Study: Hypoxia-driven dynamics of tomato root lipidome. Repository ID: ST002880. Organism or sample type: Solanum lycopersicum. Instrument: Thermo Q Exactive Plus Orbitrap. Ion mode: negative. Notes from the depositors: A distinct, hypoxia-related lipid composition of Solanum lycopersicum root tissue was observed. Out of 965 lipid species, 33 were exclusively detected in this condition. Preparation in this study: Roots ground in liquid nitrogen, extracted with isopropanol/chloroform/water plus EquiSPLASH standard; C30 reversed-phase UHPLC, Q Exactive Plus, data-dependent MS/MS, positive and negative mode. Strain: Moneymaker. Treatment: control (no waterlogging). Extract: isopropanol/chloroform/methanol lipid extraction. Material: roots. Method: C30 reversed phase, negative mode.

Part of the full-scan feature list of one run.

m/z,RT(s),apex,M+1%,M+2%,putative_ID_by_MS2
190.928,4,4.0e6,-,-,
146.937,4,1.1e6,-,-,
249.978,4,7.1e5,-,-,
100.932,10,2.4e6,-,-,
189.920,10,1.5e6,-,-,
115.919,11,1.2e7,-,-,
132.922,11,3.3e6,-,-,
145.923,11,1.2e6,11,2,
144.922,12,1.0e7,1,1,
116.920,12,1.4e6,9,14,
212.910,12,1.1e6,-,-,
145.930,12,7.4e5,-,-,
113.925,12,5.7e5,-,-,
142.928,12,5.3e5,5,13,
118.923,13,8.6e5,-,-,
134.893,14,5.8e5,-,-,
113.925,35,5.5e5,-,-,
132.922,44,3.2e6,-,-,
132.922,46,3.2e6,-,-,
134.893,50,2.5e6,-,-,
136.890,50,9.4e5,-,-,
112.984,53,3.2e7,2,1,
251.041,53,8.4e6,8,2,
108.901,53,7.2e6,-,-,
118.929,53,6.5e6,-,-,
219.014,53,6.0e6,8,-,
241.012,53,5.5e6,8,32,
110.898,53,4.7e6,-,-,
102.955,53,4.7e6,-,-,
269.044,53,3.7e6,11,32,
173.008,53,2.7e6,8,-,
120.926,53,2.1e6,-,-,
104.952,53,1.8e6,-,-,
205.035,53,1.7e6,7,-,
142.997,53,1.6e6,-,-,
196.946,53,1.3e6,-,-,
180.972,53,1.2e6,-,-,
397.127,53,1.1e6,18,34,
270.880,53,1.0e6,-,-,
208.985,53,9.8e5,-,-,
280.908,53,9.5e5,-,-,
437.158,53,9.4e5,22,33,
264.935,53,8.8e5,-,-,
254.906,53,8.0e5,-,-,
481.112,53,7.7e5,24,31,
328.119,53,6.9e5,25,-,N-trans-Feruloyloctopamine; C18H19NO5 [M-H]-
465.199,53,6.6e5,25,-,
260.851,53,6.6e5,-,-,
226.996,53,6.2e5,-,-,
184.831,53,6.2e5,-,-,
262.848,53,5.8e5,-,-,
186.917,53,5.8e5,-,-,
182.834,53,5.8e5,-,-,
325.093,53,5.7e5,-,-,
128.958,55,2.5e7,2,7,
342.088,55,4.2e6,13,5,C12H16N5O5S-
332.059,55,3.0e6,12,34,
407.156,55,2.3e6,21,6,C17H27O11-
447.188,55,1.6e6,23,-,
491.141,55,1.2e6,28,-,Gaultherin; C19H26O12 [M+HCOO]-
212.920,55,9.1e5,-,-,
112.895,55,7.0e5,-,-,
286.854,55,5.7e5,-,-,
439.174,55,5.6e5,26,39,
296.882,55,5.5e5,-,-,
279.072,56,7.6e6,11,-,
134.046,56,8.5e5,-,-,
379.162,56,6.2e5,21,16,
233.066,58,2.2e6,10,9,
449.203,58,1.1e6,-,-,
435.188,58,6.8e5,-,-,C19H31O11-
137.023,59,8.1e6,8,-,
187.097,59,2.7e6,10,-,
129.054,59,2.7e6,-,-,
173.081,59,2.1e6,8,-,
227.092,59,1.1e6,11,-,
239.092,59,1.0e6,-,-,
151.039,59,1.0e6,-,-,
281.046,59,7.6e5,16,-,
159.065,59,7.5e5,-,-,
217.108,59,6.5e5,-,-,
181.050,59,6.3e5,-,-,
312.124,59,6.0e5,31,-,
493.230,59,5.9e5,25,-,C22H37O12-
477.234,59,5.8e5,31,-,C22H37O11-
479.250,59,5.6e5,-,-,
289.130,59,5.4e5,-,-,
121.028,61,1.8e7,8,-,
315.128,61,9.0e6,17,9,
171.102,61,4.3e6,10,-,
185.081,61,3.9e6,10,-,
211.097,61,2.6e6,-,-,
144.044,61,2.4e6,-,-,
199.097,61,1.3e6,10,-,
242.176,61,1.2e6,-,-,
203.128,61,1.1e6,-,-,
201.113,61,8.7e5,-,-,
215.129,61,8.6e5,-,-,
131.070,61,8.3e5,-,-,
228.160,61,6.8e5,-,-,
189.113,61,6.6e5,-,-,
347.060,61,6.6e5,-,-,
257.103,61,6.5e5,-,-,
177.055,61,6.4e5,-,-,
225.113,61,6.0e5,-,-,
158.977,61,5.9e5,-,-,
569.245,61,5.7e5,28,-,C24H41O15-
227.071,61,5.6e5,-,-,
243.124,61,5.6e5,-,-,
213.113,61,5.5e5,-,-,
269.140,61,5.4e5,-,-,
215.092,61,5.4e5,-,-,
138.019,63,1.8e6,-,-,
169.086,63,1.7e6,8,-,
145.086,63,1.6e6,-,-,
481.229,63,1.2e6,22,-,C21H37O12-
159.102,63,1.1e6,-,-,
327.218,63,9.7e5,21,-,
255.124,63,7.0e5,20,-,C13H19O5-
227.129,63,6.0e5,-,-,C12H19O4-
229.144,63,5.6e5,-,-,
287.150,63,5.3e5,-,-,
221.082,64,3.6e6,13,-,
325.202,64,2.0e6,19,-,C18H29O5-
173.117,64,1.7e6,10,-,
329.234,64,1.6e6,20,-,
483.245,64,1.2e6,21,-,
115.075,64,9.2e5,-,-,
317.161,64,6.8e5,-,-,
241.144,64,6.3e5,-,-,
199.076,66,9.0e5,-,-,
193.086,69,6.5e6,11,-,
223.134,69,4.0e6,14,-,
253.145,69,1.4e6,17,-,C14H21O4-
307.080,69,6.0e5,-,-,
293.176,71,8.0e7,18,2,
267.160,71,6.2e6,17,1,
587.359,71,5.6e6,36,-,
407.169,71,5.4e6,17,3,
236.105,71,3.9e6,12,-,
209.118,71,2.8e6,14,-,
339.181,71,2.7e6,15,-,
120.900,71,2.6e6,-,-,
221.154,71,2.5e6,15,-,
141.091,71,2.4e6,10,-,
309.171,71,2.4e6,17,-,
187.133,71,1.8e6,10,-,
220.146,71,1.5e6,-,-,
331.176,71,1.4e6,18,-,
251.165,71,1.4e6,16,-,
681.298,71,1.0e6,33,9,
387.287,71,8.4e5,-,-,
393.102,71,7.3e5,22,-,
453.159,71,7.3e5,24,-,
239.129,72,5.4e6,12,-,C13H19O4-
329.161,72,2.3e6,19,-,
559.331,72,1.8e6,35,29,
311.223,72,1.7e6,20,-,C18H31O4-
309.207,72,1.6e6,19,-,C18H29O4-
313.166,72,8.2e5,19,-,
438.099,72,7.4e5,21,-,
265.148,74,5.3e7,12,5,
116.906,74,1.3e7,1,102,
277.184,74,4.7e6,15,4,
132.922,74,3.1e6,-,-,
297.153,74,6.5e5,-,-,
179.107,75,9.9e6,12,1,
225.113,75,5.3e5,-,-,
113.925,79,6.4e5,-,-,
174.955,80,1.0e6,5,-,
508.180,83,2.1e6,24,4,
394.187,83,1.1e6,-,-,C20H28NO7-
554.170,83,5.4e5,40,10,
116.920,87,1.5e6,-,-,
134.893,88,7.4e5,-,-,
199.850,88,5.3e5,-,-,
302.046,91,5.7e5,15,-,
173.925,96,6.6e5,-,-,
212.910,98,7.1e5,-,-,
100.932,99,4.5e6,-,-,
116.920,101,2.4e6,-,-,
440.193,101,1.8e6,-,-,C21H30NO9-
116.927,103,1.1e7,-,-,
193.926,103,3.0e6,-,-,
117.927,103,1.4e6,-,-,
149.936,103,1.0e6,-,-,
114.933,103,6.0e5,-,-,
562.315,103,5.7e5,30,9,LPC 18:3; C26H48NO7P [M+HCOO]-
100.925,103,5.4e5,-,-,
144.922,107,1.6e7,-,-,
132.922,107,6.9e6,-,-,
309.174,107,8.4e5,14,-,
142.928,107,7.9e5,-,-,
117.935,107,6.9e5,-,-,
117.918,107,6.6e5,-,-,
115.919,109,2.3e7,-,-,
158.974,109,1.8e7,3,3,
116.920,109,2.6e6,7,-,
233.154,109,1.9e6,-,-,
311.169,109,1.1e6,19,3,
113.925,109,1.0e6,-,-,
156.980,109,9.1e5,-,-,
291.200,111,2.5e6,16,6,C15H31O3S-
145.922,111,1.8e6,-,-,
293.179,112,1.1e7,15,5,
100.932,112,5.7e6,-,-,
159.975,112,2.0e6,10,1,
113.925,112,1.2e6,-,-,
133.922,112,8.1e5,-,-,
142.928,112,8.1e5,-,-,
101.932,115,7.3e5,-,-,
116.920,117,2.4e6,-,-,
117.918,117,5.9e5,-,-,
113.925,123,7.9e5,-,-,
564.331,133,3.4e6,28,6,LPC 18:2; C26H50NO7P [M+HCOO]-
113.925,133,8.6e5,-,-,
116.920,134,1.6e6,-,-,
305.216,136,8.7e5,18,5,
189.920,137,1.6e6,-,-,
325.184,137,8.0e5,-,-,
113.925,137,7.9e5,-,-,
476.278,142,3.6e6,26,4,C23H44NO7P [M-H]-
100.932,144,3.9e6,-,-,
192.928,144,1.9e6,3,40,
142.928,144,7.2e5,-,-,
113.925,145,8.8e5,-,-,
100.932,150,3.8e6,-,-,
118.923,153,9.3e5,-,-,
132.922,155,5.4e6,-,-,
149.936,155,9.3e5,-,-,
258.901,155,9.0e5,-,-,
200.858,155,5.3e5,-,-,
132.922,162,4.7e6,-,-,
118.925,170,6.8e5,-,-,
113.925,178,8.4e5,-,-,
540.331,185,5.7e6,28,5,
173.925,186,1.1e6,-,-,
452.278,192,7.6e6,22,3,LPE 16:0; C21H44NO7P [M-H]-
132.922,192,5.8e6,-,-,
142.928,192,7.0e5,-,-,
117.918,192,5.7e5,-,-,
573.390,200,3.1e6,29,6,
100.932,203,3.9e6,-,-,
485.338,208,7.1e6,24,4,
113.925,208,1.0e6,-,-,
321.211,213,1.3e6,15,5,
134.893,214,1.5e6,-,-,
219.175,217,4.6e7,16,-,
554.346,217,1.9e6,31,7,
265.181,217,1.5e6,21,-,C16H25O3-
113.925,217,8.5e5,-,-,
134.893,225,7.2e5,-,-,
466.294,230,1.6e6,23,5,LPE 17:0; C22H46NO7P [M-H]-
134.893,233,6.9e5,-,-,
142.928,236,6.9e5,-,-,
113.925,243,7.8e5,-,-,
116.920,245,1.7e6,-,-,
173.081,247,6.6e5,6,-,
132.922,249,6.2e6,-,-,
100.932,249,4.6e6,-,-,
145.930,249,8.2e5,-,-,
142.928,249,7.7e5,-,-,
101.932,249,6.0e5,-,-,
113.925,253,1.0e6,-,-,
113.925,261,8.5e5,-,-,
271.228,261,5.9e5,17,-,C16H31O3-
113.925,265,8.7e5,-,-,
134.893,265,7.1e5,-,-,
149.936,271,9.8e5,3,-,
113.925,271,9.1e5,-,-,
199.850,271,8.2e5,-,-,
303.899,271,7.6e5,-,-,
142.928,271,6.9e5,3,-,
117.918,271,5.3e5,-,-,
113.925,277,8.5e5,-,-,
113.925,283,8.0e5,-,-,
132.922,286,5.7e6,-,-,
142.928,286,7.1e5,-,-,
134.893,289,6.4e5,-,-,
142.928,294,6.4e5,-,-,
142.928,311,6.4e5,-,-,
118.923,313,1.0e6,-,-,
117.918,313,5.8e5,-,-,
132.922,315,5.8e6,-,-,
113.925,317,9.5e5,-,-,
134.893,323,6.7e5,-,-,
265.145,330,8.5e5,17,-,C15H21O4-
158.974,332,2.0e7,3,1,
159.975,332,2.3e6,9,1,
156.980,332,1.1e6,4,6,
113.925,332,8.9e5,-,-,
134.893,332,8.8e5,-,-,
379.158,332,7.7e5,20,-,
424.156,334,1.3e6,29,-,
132.922,338,5.6e6,-,-,
100.932,345,3.9e6,-,-,
117.935,349,8.6e5,-,-,
134.893,350,6.3e5,-,-,
142.928,357,6.7e5,-,-,
113.925,370,8.0e5,-,-,
142.928,375,6.5e5,-,-,
134.893,390,6.5e5,-,-,
158.974,407,1.8e7,-,-,
400.156,408,1.6e6,28,4,
355.158,408,1.2e6,13,3,
117.935,411,8.0e5,-,-,
134.893,418,6.0e5,-,-,
132.922,419,5.4e6,-,-,
100.932,421,4.1e6,-,-,
113.925,421,8.3e5,-,-,
426.172,426,6.9e5,29,-,
134.893,433,1.3e6,-,-,
100.932,435,3.8e6,-,-,
117.935,443,9.4e5,-,-,
142.928,443,6.7e5,-,-,
100.932,445,4.2e6,-,-,
113.925,445,8.8e5,-,-,
134.893,458,7.7e5,-,-,
212.910,482,1.6e6,-,-,
118.923,482,9.9e5,-,-,
113.925,483,8.5e5,-,-,
134.894,483,6.3e5,-,-,
142.928,485,6.5e5,-,-,
101.932,490,6.2e5,-,-,
113.925,493,9.7e5,-,-,
132.922,494,6.3e6,-,-,
100.932,494,4.7e6,-,-,
117.927,494,1.3e6,-,-,
117.935,494,1.2e6,-,-,
117.918,496,6.0e5,-,-,
114.933,496,5.9e5,-,-,
134.893,501,6.6e5,-,-,
522.357,504,5.4e5,25,-,LPE 21:0; C26H54NO7P [M-H]-
669.459,520,7.0e5,38,10,
113.925,521,9.0e5,-,-,
118.923,529,6.9e5,-,-,
134.893,531,7.2e5,-,-,
258.901,533,1.4e6,-,-,
200.858,534,7.5e5,-,-,
117.935,537,1.2e6,-,-,
428.187,537,8.3e5,32,-,
383.190,537,6.6e5,19,-,
853.488,558,6.0e5,50,14,
117.935,563,8.8e5,-,-,
536.372,564,2.6e6,31,5,
118.923,564,6.2e5,-,-,
736.493,566,1.4e6,43,11,C41H72NO8P [M-H]-
789.480,566,1.1e6,53,13,
409.311,569,5.2e6,31,5,
113.925,574,8.2e5,-,-,
200.858,574,8.1e5,-,-,
134.893,574,6.4e5,-,-,
258.901,576,1.4e6,-,-,
118.923,577,6.9e5,-,-,
117.935,579,1.2e6,-,-,
101.932,580,5.3e5,-,-,
116.920,585,1.7e6,-,-,
117.935,595,1.2e6,-,-,
113.925,595,8.3e5,-,-,
791.496,598,1.7e6,47,13,
134.893,600,5.8e5,-,-,
118.923,601,7.9e5,-,-,
822.529,613,7.5e6,50,14,PC 36:6; C44H76NO8P [M+HCOO]-
855.503,617,2.0e6,51,17,PI 36:5; C45H77O13P [M-H]-
981.580,618,4.6e6,57,19,
738.508,623,3.2e6,46,13,
550.388,625,8.9e5,30,5,
113.925,625,8.0e5,-,-,
114.933,625,5.4e5,-,-,
132.922,626,6.3e6,-,-,
258.901,626,2.0e6,-,-,
134.893,626,1.4e6,-,-,
117.935,626,1.3e6,-,-,
200.858,626,1.1e6,-,-,
222.878,626,9.0e5,-,-,
133.922,626,7.4e5,12,-,
142.928,626,6.4e5,-,-,
220.877,626,6.2e5,-,-,
219.878,626,6.0e5,-,-,
621.438,626,5.7e5,39,9,
101.932,626,5.5e5,-,-,
212.910,628,1.9e6,-,-,
134.894,629,7.8e5,-,-,
118.923,634,5.4e5,-,-,
734.477,636,6.6e6,44,11,C41H70NO8P [M-H]-
355.322,638,1.2e6,25,3,
118.923,642,6.9e5,-,-,
133.922,644,6.4e5,-,-,
767.487,646,8.0e5,55,12,PG 36:5; C42H73O10P [M-H]-
764.488,647,8.8e5,45,15,
798.530,654,7.5e5,48,14,
113.925,660,8.4e5,-,-,
134.893,660,5.6e5,-,-,
112.984,663,2.7e7,2,-,
156.980,665,9.4e5,5,12,
134.894,665,6.2e5,-,-,
158.974,666,1.9e7,3,3,
815.499,668,8.3e5,44,12,
786.530,679,8.1e5,-,-,
824.545,681,2.1e7,50,14,PC 36:5; C44H78NO8P [M+HCOO]-
